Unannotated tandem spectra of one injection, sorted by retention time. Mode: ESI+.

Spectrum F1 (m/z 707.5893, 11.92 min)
165.089 21
180.118 28
225.120 21
227.195 20
283.283 21
284.279 25
311.210 25
313.285 21
319.243 22
349.121 20
397.257 20
423.355 39
424.345 34
431.154 23
465.329 20
466.296 19
495.250 29
495.344 20
528.953 23
537.331 26
551.309 53
553.365 19
579.356 21
607.378 21
608.497 19
640.964 22
642.297 19
703.382 36
703.540 40
704.404 22
704.456 25
704.573 100
704.663 37
705.422 43
705.519 24
705.581 77

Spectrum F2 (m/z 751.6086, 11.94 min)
129.993 1
283.273 1
307.193 1
327.225 1
328.225 1
453.213 1
467.347 1
579.355 1
580.365 1
612.516 1
613.517 1
705.499 2
706.506 1
749.442 1
749.531 1
749.618 2
751.601 100

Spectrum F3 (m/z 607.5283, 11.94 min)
115.969 1
158.960 1
172.007 2
176.068 2
184.896 1
205.122 2
211.093 2
217.122 1
238.105 1
257.033 2
257.106 2
278.127 1
309.030 2
309.273 2
327.220 2
327.350 1
329.258 2
340.284 1
391.981 1
472.984 1
503.366 1
515.295 1
517.391 1
569.026 1
605.335 2
605.509 12
605.586 2
607.527 100

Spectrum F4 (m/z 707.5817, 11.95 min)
124.083 1
153.020 1
176.064 1
189.005 1
190.997 1
227.052 1
245.061 1
275.126 1
277.071 1
298.245 1
299.157 1
311.283 1
312.279 1
312.305 1
327.086 1
328.073 1
337.167 1
342.185 1
351.041 1
361.011 1
423.352 1
424.341 1
493.277 1
507.189 1
537.156 1
551.335 2
564.399 1
586.406 1
607.397 2
608.377 1
637.510 2
637.870 1
703.609 2
704.583 4
705.581 3
707.579 100

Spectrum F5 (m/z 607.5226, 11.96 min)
133.990 12
169.995 8
180.039 16
203.178 9
209.172 8
210.030 12
241.144 11
246.076 9
254.994 11
257.144 11
282.270 14
310.280 10
310.303 15
312.247 9
325.896 12
327.234 19
327.299 11
327.349 9
329.242 12
337.259 9
372.950 9
403.737 10
407.026 12
451.184 17
547.959 11
605.257 8
605.347 20
605.463 70
605.520 100

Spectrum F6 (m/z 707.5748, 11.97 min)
135.106 2
175.115 2
197.076 2
252.133 2
280.971 2
321.328 2
327.069 3
347.134 2
349.181 2
450.101 2
454.355 2
461.308 2
495.261 2
496.270 2
551.325 2
621.450 2
643.467 2
660.055 2
663.443 2
703.567 3
703.624 3
704.465 2
704.589 9
705.558 8
707.575 100

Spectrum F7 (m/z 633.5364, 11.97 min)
235.127 23
265.003 25
272.161 22
293.063 30
310.039 28
379.319 32
379.364 26
381.296 26
631.455 59
631.543 100

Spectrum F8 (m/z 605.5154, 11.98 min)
151.979 56
199.014 81
213.013 59
233.129 49
254.264 77
255.197 50
255.244 58
267.128 76
283.260 74
284.229 70
294.007 50
299.047 59
299.135 51
309.234 50
329.209 100
331.202 55
332.133 59
391.334 73
415.198 72
512.029 84
603.454 53

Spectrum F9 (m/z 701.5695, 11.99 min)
132.985 60
202.039 58
228.990 57
269.239 66
281.246 68
307.256 100
311.289 97
313.208 48
335.249 44
365.190 58
393.172 57
398.225 52
409.170 60
515.294 54
562.996 48
579.176 71
679.641 52
699.357 61
699.653 62

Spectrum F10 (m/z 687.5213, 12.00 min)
195.152 7
229.049 6
283.203 6
283.253 7
287.037 9
299.123 6
301.210 6
311.244 6
323.778 5
330.848 7
407.181 7
437.243 6
461.014 6
552.364 8
617.482 6
617.554 7
619.451 13
619.529 100
620.536 41
621.502 6
621.535 7
622.559 7
685.402 7
685.585 6

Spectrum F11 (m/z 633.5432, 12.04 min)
219.052 6
272.029 7
282.122 4
286.004 4
309.271 5
418.158 5
457.042 6
481.185 5
631.448 6
631.529 33
633.544 100

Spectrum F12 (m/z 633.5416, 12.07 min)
164.924 5
177.048 6
197.077 6
199.099 7
216.056 7
220.218 5
226.951 6
228.896 5
276.094 4
295.148 5
303.233 5
304.968 4
335.115 5
358.983 4
389.220 4
433.105 7
441.332 5
479.340 4
630.431 5
631.443 6
631.537 11
633.539 100

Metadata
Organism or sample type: Actinomycetes
Title: T ISH SEVEN STRAIN MODELLING
MassIVE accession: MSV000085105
